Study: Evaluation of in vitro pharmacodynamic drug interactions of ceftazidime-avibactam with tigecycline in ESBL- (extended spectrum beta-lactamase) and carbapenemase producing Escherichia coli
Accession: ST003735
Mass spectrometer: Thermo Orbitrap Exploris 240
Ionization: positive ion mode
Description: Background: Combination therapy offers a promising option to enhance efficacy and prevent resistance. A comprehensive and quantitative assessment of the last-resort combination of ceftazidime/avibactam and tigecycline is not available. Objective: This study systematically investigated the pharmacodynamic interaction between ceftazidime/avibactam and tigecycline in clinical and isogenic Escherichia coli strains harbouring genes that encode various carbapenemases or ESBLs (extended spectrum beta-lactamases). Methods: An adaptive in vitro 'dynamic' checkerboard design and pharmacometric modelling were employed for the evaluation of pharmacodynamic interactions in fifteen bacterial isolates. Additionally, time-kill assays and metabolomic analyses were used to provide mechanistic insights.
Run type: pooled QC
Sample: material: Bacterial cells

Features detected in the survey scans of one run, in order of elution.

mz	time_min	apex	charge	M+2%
173.128	4.51	3.9e6	1	-
685.409	4.51	7.3e5	1	-
473.296	4.52	3.6e6	1	-
214.086	4.52	1.9e6	-	-
158.096	4.52	1.7e6	-	-
221.092	4.52	1.2e6	-	-
229.105	4.52	7.8e5	-	-
423.260	4.55	2.8e6	-	-
295.153	4.55	6.2e5	-	-
557.365	4.55	5.5e5	-	-
121.084	4.57	3.5e6	-	-
626.375	4.58	2.6e6	1	-
302.207	4.58	1.5e6	-	-
546.349	4.60	1.8e6	1	-
136.075	4.60	1.2e6	-	-
130.097	4.60	7.4e5	-	-
732.428	4.60	5.9e5	-	-
589.322	4.62	1.5e6	1	-
433.244	4.62	9.7e5	-	-
557.296	4.63	2.0e6	1	-
166.081	4.63	1.9e6	-	-
296.162	4.63	7.7e5	-	-
70.065	4.65	5.4e6	-	-
311.102	4.65	5.3e6	1	-
523.312	4.65	3.1e6	1	-
287.171	4.65	1.9e6	-	-
207.087	4.65	1.3e6	-	-
136.076	4.65	1.1e6	-	-
278.138	4.65	6.3e5	-	-
255.170	4.65	5.8e5	-	-
370.173	4.66	3.7e6	-	-
187.144	4.66	3.0e6	-	-
564.338	4.66	1.1e6	1	-
561.291	4.66	7.6e5	-	-
333.121	4.66	7.2e5	-	-
666.333	4.66	6.2e5	-	-
229.203	4.66	5.6e5	-	-
414.234	4.66	5.6e5	-	-
443.250	4.66	5.4e5	-	-
595.352	4.68	6.4e6	1	-
72.081	4.68	2.5e6	-	-
542.354	4.68	1.2e6	-	-
299.160	4.68	1.1e6	-	-
333.144	4.68	9.3e5	-	-
358.160	4.68	5.4e5	-	-
236.091	4.69	9.9e5	-	-
166.076	4.69	6.2e5	-	-
103.054	4.71	3.5e6	1	-
263.151	4.71	2.7e6	-	-
132.107	4.71	6.8e5	-	-
354.200	4.72	2.7e6	-	-
600.323	4.72	9.9e5	1	-
595.275	4.72	8.1e5	-	-
192.102	4.74	4.0e6	1	-
523.239	4.74	1.0e6	-	-
154.086	4.74	6.4e5	-	-
458.305	4.74	5.7e5	-	-
166.082	4.75	4.1e6	-	-
288.148	4.75	2.5e6	-	-
537.255	4.75	2.2e6	-	-
229.148	4.75	2.0e6	-	-
166.114	4.75	1.5e6	-	-
263.156	4.75	1.4e6	-	-
107.049	4.75	1.1e6	-	-
166.078	4.75	9.1e5	-	-
612.305	4.75	8.0e5	-	-
104.053	4.75	6.7e5	-	-
149.059	4.77	6.0e6	1	-
105.070	4.77	1.1e6	-	-
355.234	4.77	8.0e5	-	-
118.065	4.77	7.8e5	-	-
65.785	4.77	7.7e5	-	-
468.281	4.77	7.3e5	-	-
371.177	4.77	7.0e5	-	-
387.084	4.77	6.7e5	-	-
586.307	4.77	5.5e5	-	-
229.106	4.77	5.4e5	-	-
603.312	4.77	5.4e5	-	-
167.083	4.78	2.3e6	-	-
190.086	4.78	2.2e6	-	-
65.785	4.78	2.2e6	-	-
228.418	4.78	1.5e6	-	-
264.136	4.80	5.8e6	-	-
491.286	4.80	4.3e6	1	-
103.054	4.80	4.1e6	-	-
131.049	4.80	3.2e6	-	-
126.101	4.80	2.8e6	-	-
314.207	4.80	2.4e6	-	-
178.086	4.80	9.7e5	-	-
547.252	4.80	7.2e5	-	-
171.103	4.80	5.6e5	-	-
301.094	4.82	4.2e6	1	-
166.091	4.82	3.8e6	-	-
285.121	4.82	3.4e6	1	-
305.174	4.82	2.8e6	-	-
268.133	4.82	1.3e6	-	-
634.307	4.82	9.3e5	-	-
120.084	4.82	7.9e5	-	-
121.065	4.82	7.7e5	-	-
554.317	4.82	6.6e5	-	-
